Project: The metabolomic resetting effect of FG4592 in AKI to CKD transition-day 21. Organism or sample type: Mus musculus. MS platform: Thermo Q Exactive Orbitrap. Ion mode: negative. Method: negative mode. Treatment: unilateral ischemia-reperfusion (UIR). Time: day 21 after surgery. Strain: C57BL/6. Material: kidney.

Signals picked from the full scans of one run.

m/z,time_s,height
346.056,125,4.0e5
124.039,125,3.9e5
269.126,125,3.8e5
376.067,125,3.8e5
202.017,125,3.5e5
312.110,125,3.1e5
161.081,125,3.1e5
418.184,125,2.8e5
117.074,125,2.8e5
434.088,125,2.6e5
264.028,125,2.6e5
186.022,125,2.5e5
204.033,125,2.5e5
229.119,125,2.5e5
193.050,125,2.4e5
202.108,125,2.4e5
292.087,125,2.4e5
276.055,125,2.3e5
200.092,125,2.3e5
173.092,125,2.3e5
217.029,125,2.3e5
227.104,125,1.6e5
234.044,125,1.4e5
320.100,125,1.2e5
119.049,125,1.2e5
276.019,125,1.0e5
250.039,125,1.0e5
236.023,125,1.0e5
100.039,125,1.0e5
233.060,125,9.4e4
168.066,125,8.1e4
279.109,125,8.1e4
213.087,125,7.6e4
196.061,125,6.1e4
250.951,126,7.9e5
395.096,126,6.5e5
234.956,126,4.1e5
131.034,126,4.0e5
408.091,126,3.6e5
129.054,126,3.5e5
